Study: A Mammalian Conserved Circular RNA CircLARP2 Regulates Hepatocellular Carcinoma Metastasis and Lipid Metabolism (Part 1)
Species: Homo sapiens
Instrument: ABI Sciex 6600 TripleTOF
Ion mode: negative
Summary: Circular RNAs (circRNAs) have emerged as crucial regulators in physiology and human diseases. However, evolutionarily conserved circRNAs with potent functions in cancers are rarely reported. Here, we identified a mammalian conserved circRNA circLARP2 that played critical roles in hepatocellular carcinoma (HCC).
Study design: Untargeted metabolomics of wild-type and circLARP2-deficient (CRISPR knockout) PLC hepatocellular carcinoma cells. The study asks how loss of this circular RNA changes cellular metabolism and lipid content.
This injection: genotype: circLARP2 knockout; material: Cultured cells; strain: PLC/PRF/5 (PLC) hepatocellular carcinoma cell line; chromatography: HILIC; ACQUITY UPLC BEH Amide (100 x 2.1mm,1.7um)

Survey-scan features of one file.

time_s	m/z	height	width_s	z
270	318.100	2.5e3	8	-
270	171.141	1.7e3	5	-
270	147.087	1.6e3	3	-
270	254.080	1.6e3	10	-
270	260.061	1.1e3	4	-
271	357.109	7.6e3	8	-
271	348.110	7.0e3	7	-
271	365.157	2.7e3	4	-
271	316.080	1.9e3	8	-
271	292.036	1.8e3	5	-
271	280.104	1.6e3	5	-
271	447.184	1.4e3	7	-
271	431.152	1.3e3	6	-
271	448.156	7.4e3	5	-
271	187.109	3.6e3	8	-
271	431.144	1.9e3	8	-
271	347.114	1.8e3	7	-
272	187.107	2.3e3	5	-
272	330.113	1.5e3	6	-
273	217.425	4.2e3	10	-
273	317.093	3.6e3	3	-
273	276.066	1.8e3	4	-
273	420.126	1.6e3	9	-
273	255.232	1.3e3	5	-
273	390.135	1.1e3	7	-
273	417.127	7.1e3	5	-
273	201.027	3.5e3	7	-
273	566.273	2.9e3	6	-
273	345.072	1.9e3	5	-
273	72.045	1.8e3	7	-
274	440.198	8.0e3	3	-
274	405.108	5.1e3	6	-
274	283.075	3.8e3	9	-
274	301.124	2.2e3	5	-
274	333.048	1.2e3	9	-
274	173.092	1.2e3	9	-
274	406.116	1.0e3	10	-
275	217.121	6.9e3	7	-
275	389.135	5.8e3	7	-
275	401.152	5.7e3	5	-
275	100.040	2.7e3	9	-
275	171.138	2.2e3	15	-
275	78.959	2.1e3	10	-
275	244.101	1.3e3	9	-
275	227.139	1.2e3	5	-
275	484.092	1.2e3	4	-
275	321.076	1.0e3	7	-
276	74.024	7.5e3	6	-
276	382.157	3.2e3	6	-
276	331.092	3.2e3	5	-
277	304.097	3.2e3	4	-
277	337.051	2.8e3	6	-
277	152.997	2.7e3	7	-
277	328.105	2.2e3	6	-
277	260.057	1.6e3	9	-
278	230.046	4.4e3	9	1
278	206.003	2.8e3	8	-
278	306.032	2.3e3	5	-
278	221.088	1.5e3	8	-
278	190.040	1.4e3	7	-
278	284.074	1.1e3	6	-
278	90.027	1.1e3	10	-
279	357.211	1.9e3	5	-
279	233.021	1.5e3	5	-
280	138.019	1.2e3	14	-
280	153.066	1.1e3	8	-
281	181.050	1.1e3	13	-
281	249.093	1.1e3	6	-
282	382.152	5.5e3	7	-
282	337.040	5.4e3	5	-
282	201.025	4.0e3	17	-
282	245.038	2.1e3	8	-
282	154.062	1.5e3	10	-
282	248.972	1.4e3	22	-
282	213.089	1.0e3	7	-
282	423.122	1.0e3	4	-
283	337.045	5.8e3	8	-
283	272.126	4.4e3	5	-
283	144.066	3.7e3	6	1
283	218.020	2.5e3	3	-
283	361.154	1.4e3	3	-
283	76.970	1.2e3	9	-
284	305.014	2.1e3	6	-
284	142.049	1.4e3	5	-
284	233.994	1.1e3	6	-
284	340.123	7.6e3	3	-
284	272.075	6.2e3	2	-
284	414.201	2.7e3	3	-
284	305.018	2.3e3	8	-
284	383.153	2.2e3	6	-
284	165.990	2.0e3	3	-
284	261.013	2.0e3	5	-
284	333.091	1.4e3	6	-
284	882.500	1.4e3	6	1
284	318.052	1.4e3	5	-
285	317.096	6.7e3	3	-
285	327.061	3.9e3	4	-
285	330.119	3.7e3	4	-
285	315.046	2.2e3	4	-
285	212.091	2.1e3	4	-
285	363.093	2.0e3	3	-
285	121.030	1.8e3	11	-
285	210.039	1.5e3	6	-
285	351.078	1.1e3	5	-
286	288.047	7.2e3	4	-
286	226.011	1.5e3	3	-
286	543.023	1.5e3	3	-
286	210.035	1.5e3	4	-
286	551.971	7.8e3	5	1
286	228.063	6.3e3	5	-
286	441.971	3.5e3	4	-
286	187.001	2.8e3	6	-
286	651.946	2.1e3	4	-
286	787.855	1.0e3	3	-
287	649.949	4.0e3	3	-
287	747.923	3.2e3	7	1
287	539.955	2.5e3	5	-
287	845.904	2.0e3	5	-
287	637.932	1.4e3	5	-
287	847.901	1.3e3	5	-
288	588.837	8.3e3	7	-
288	310.934	4.7e3	9	-
288	590.837	3.9e3	5	1
288	510.931	1.9e3	5	-
288	392.880	1.7e3	3	-
288	382.950	1.3e3	9	-
288	492.855	1.2e3	7	-
288	784.788	9.1e3	6	1
288	408.911	5.8e3	9	-
288	314.978	2.0e3	11	-
288	508.886	1.9e3	7	-
288	735.903	1.6e3	7	-
288	788.784	1.6e3	4	-
288	396.977	1.5e3	5	-
288	690.810	1.5e3	4	-
288	670.836	1.3e3	4	-
288	435.950	1.1e3	4	-
288	729.890	1.0e3	6	-
288	624.813	1.0e3	3	-
289	686.811	9.2e3	5	1
289	980.745	5.0e3	7	1
289	1078.719	3.9e3	6	1
289	1178.694	2.4e3	7	1
289	328.902	1.8e3	4	-
289	312.928	1.4e3	8	-
289	1082.719	1.4e3	6	-
289	606.859	1.3e3	8	-
289	428.872	1.3e3	7	-
289	142.975	1.2e3	9	-
289	720.812	1.1e3	5	-
290	748.852	9.2e3	6	-
290	1136.765	5.8e3	4	1
290	589.837	2.1e3	7	-
290	984.737	1.9e3	6	-
290	916.756	1.5e3	5	-
290	1040.792	9.1e3	6	-
290	846.826	8.6e3	6	-
290	156.505	6.9e3	8	-
290	944.809	5.7e3	6	-
290	1042.776	4.7e3	7	-
290	1140.762	2.9e3	6	-
290	886.760	2.0e3	7	-
290	426.878	1.9e3	6	-
290	410.905	1.9e3	7	-
290	848.821	1.9e3	6	-
290	132.946	1.3e3	8	-
290	946.819	1.2e3	5	-
290	1142.751	1.2e3	5	-
291	552.895	7.5e3	7	1
291	1095.834	2.2e3	3	-
291	180.512	1.7e3	7	-
291	449.504	1.5e3	5	-
291	689.796	1.4e3	5	1
291	1037.815	1.1e3	3	-
291	689.810	1.0e3	3	-
292	356.939	9.2e3	7	-
292	899.884	8.1e3	4	-
292	803.913	7.8e3	5	1
292	997.858	5.3e3	4	-
292	901.899	5.1e3	5	-
292	963.881	3.5e3	4	1
292	1097.857	2.8e3	5	-
292	490.853	1.9e3	4	-
292	750.847	1.6e3	6	-
292	1199.802	1.5e3	4	-
292	1197.793	1.4e3	4	-
292	1064.867	1.0e3	3	-
292	805.888	8.8e3	5	1
292	669.951	4.4e3	5	-
292	767.926	4.3e3	4	-
292	905.866	3.8e3	5	-
292	469.057	3.5e3	5	-
292	535.023	3.5e3	4	-
292	711.909	3.1e3	5	-
292	668.989	3.1e3	4	-
292	1003.840	3.0e3	4	-
292	809.875	2.4e3	4	-
292	1099.831	2.1e3	5	-
292	769.923	2.1e3	3	-
292	303.080	2.0e3	5	-
292	1061.868	1.8e3	3	-
292	1043.782	1.6e3	6	1
292	743.871	1.4e3	5	-
292	1062.856	1.3e3	3	-
292	315.013	1.2e3	3	-
292	160.995	1.1e3	6	-
293	569.013	8.9e3	4	-
293	565.038	7.6e3	5	-
293	666.991	7.3e3	4	-
293	373.059	7.0e3	5	-
293	571.977	4.4e3	5	-
293	764.970	4.4e3	4	1
293	865.902	3.6e3	5	1
293	572.990	3.3e3	4	-
293	768.940	3.1e3	4	-
293	862.941	3.0e3	4	-
293	439.047	2.8e3	3	-
293	999.866	2.8e3	5	-
293	510.987	2.4e3	3	-
293	730.979	2.1e3	3	-
293	864.936	1.5e3	3	-
293	939.820	1.4e3	5	-
293	93.034	1.4e3	5	-
293	645.893	1.3e3	5	-
293	1002.863	1.1e3	4	-
294	467.059	7.9e3	5	-
294	663.015	5.8e3	5	-
294	399.093	5.6e3	6	-
294	433.079	3.1e3	5	-
294	567.036	2.6e3	4	-
294	298.152	1.5e3	7	-
294	115.713	1.4e3	3	-
294	824.976	1.4e3	3	-
294	593.963	9.2e3	4	1
294	826.857	7.1e3	3	-
294	828.854	4.5e3	4	-
294	924.839	3.8e3	3	-
294	217.004	3.7e3	6	-
294	926.827	2.2e3	4	-
294	221.981	1.9e3	5	-
295	691.935	8.6e3	3	-
295	687.959	8.3e3	4	-
295	810.884	6.6e3	3	-
295	497.976	4.8e3	3	-
295	769.967	4.2e3	4	-
295	689.960	3.6e3	3	-
295	119.051	2.4e3	5	-
295	670.841	2.1e3	3	-
295	885.912	1.5e3	4	-
296	574.010	9.3e3	3	-
296	616.929	7.6e3	2	-
296	671.979	7.5e3	3	1
296	179.056	5.9e3	8	-
296	439.090	3.9e3	2	-
296	400.000	3.2e3	3	-
296	297.056	3.0e3	3	-
296	738.011	7.9e3	3	-
296	600.955	7.5e3	3	-
296	319.126	3.7e3	3	-
296	960.914	1.8e3	4	-
297	584.981	8.3e3	3	-
297	710.041	7.5e3	3	1
297	804.047	7.5e3	3	-
297	558.038	7.0e3	4	-
297	942.936	4.9e3	3	-
297	886.049	3.4e3	3	-
297	230.046	3.3e3	5	-
297	242.063	3.2e3	5	-
297	426.961	2.9e3	3	-
297	928.964	2.9e3	3	-
297	488.006	1.7e3	5	-
297	79.958	1.7e3	5	-
297	837.975	1.3e3	5	-
298	628.033	8.6e3	3	-
298	1008.974	7.8e3	3	-
298	792.045	5.8e3	3	-
298	363.089	5.6e3	5	-
298	754.975	4.8e3	6	-
298	672.963	4.5e3	5	-
298	1016.953	3.2e3	3	-
298	934.961	3.2e3	3	-
298	913.987	1.9e3	3	-
298	197.460	1.3e3	3	-
298	1157.007	8.6e3	3	-
298	263.010	5.2e3	10	-
298	1000.986	5.2e3	5	-
298	527.096	5.0e3	5	-
298	979.024	4.8e3	6	-
298	362.984	3.0e3	3	-
298	307.113	2.4e3	4	-
298	426.072	2.3e3	5	-
298	796.004	2.3e3	3	-
298	874.044	2.2e3	5	-
298	632.004	2.1e3	4	-
298	1034.101	1.9e3	3	-
298	898.017	1.8e3	5	-
298	1042.039	1.5e3	6	-
298	1019.107	1.3e3	5	-
299	182.076	6.3e3	5	-
299	534.026	6.0e3	5	-
299	918.980	5.5e3	5	-
299	836.982	5.5e3	4	-
299	288.012	4.6e3	5	-
299	455.090	3.5e3	4	-
299	537.087	3.3e3	4	-
299	147.066	3.2e3	5	-
299	701.097	3.0e3	5	-
299	940.086	2.5e3	5	-
299	816.017	2.4e3	5	-
299	1157.996	2.2e3	4	-
299	171.026	2.0e3	14	-
299	952.059	1.8e3	5	-
300	776.066	7.7e3	7	1
300	616.034	4.6e3	6	-
300	89.023	4.0e3	5	-
300	780.037	3.7e3	5	-
300	773.091	3.5e3	7	-
300	691.102	3.3e3	7	-
300	1164.993	2.9e3	8	-
300	1143.034	2.7e3	6	-
300	328.988	2.2e3	7	-
300	212.089	2.0e3	11	-
300	1198.080	1.1e3	4	-
300	574.986	8.9e3	9	-
300	492.987	5.6e3	3	-
300	858.074	4.2e3	8	1
300	936.110	3.5e3	3	1
300	619.096	2.8e3	3	-
300	545.021	2.2e3	10	-
300	980.012	1.7e3	6	-
300	1149.981	1.7e3	6	-
300	119.034	1.6e3	3	-
300	918.097	1.6e3	5	-
300	161.046	1.4e3	20	-
300	783.095	1.4e3	4	-
300	1175.044	1.1e3	5	-
300	1186.091	1.1e3	3	-
300	873.021	1.1e3	7	-
301	385.813	7.0e3	5	-
301	463.005	4.6e3	5	-
301	299.010	3.8e3	8	-
301	1133.048	3.7e3	5	1
301	836.091	3.0e3	7	1
301	969.044	2.7e3	6	2
301	608.998	2.5e3	6	-
301	1174.542	2.3e3	3	-
301	701.023	2.1e3	6	-
301	754.096	2.1e3	5	-
301	964.031	2.0e3	5	-
301	575.997	1.8e3	10	-
301	1183.000	1.6e3	5	-
301	1010.531	1.6e3	5	-
302	410.991	7.4e3	6	-
302	549.301	5.7e3	5	-
302	1010.052	2.9e3	6	-
302	280.976	2.8e3	10	-
302	695.066	2.8e3	6	-
302	691.091	2.7e3	6	-
302	658.003	2.7e3	10	-
302	1133.063	2.3e3	9	1
302	1022.077	1.7e3	7	-
302	508.072	1.5e3	5	-
302	854.984	1.5e3	5	-
302	973.017	1.4e3	3	-
302	141.590	1.2e3	3	-
302	783.010	1.2e3	5	-
302	1040.976	1.1e3	6	-
302	865.018	1.1e3	3	-
302	854.102	7.1e3	9	1
302	328.981	3.9e3	6	-
302	786.054	3.5e3	6	-
302	526.983	2.7e3	10	-
302	772.991	1.9e3	10	-
302	308.365	1.8e3	4	-
302	1014.037	1.8e3	5	-
302	1182.107	1.5e3	10	-
303	222.324	5.5e3	10	-
303	1068.029	4.4e3	5	1
303	381.015	3.3e3	8	-
303	958.041	3.1e3	10	-
303	690.998	2.8e3	8	-
303	1100.997	2.7e3	9	-
303	1100.072	2.5e3	9	-
303	291.012	2.3e3	5	-
303	1019.007	2.2e3	6	-
303	591.024	2.1e3	6	-
303	363.081	2.0e3	3	-
303	1032.062	1.7e3	3	-
303	201.031	1.3e3	3	-
303	1114.059	1.3e3	4	-
303	1143.019	1.2e3	10	-
303	692.983	1.1e3	10	-
304	1150.021	3.2e3	8	-
304	299.003	2.7e3	13	-
304	868.044	1.9e3	5	-
304	745.129	1.8e3	3	-
304	1174.045	1.8e3	12	-
304	794.055	1.4e3	4	-
304	555.060	1.2e3	5	-
304	1180.105	9.2e3	4	1
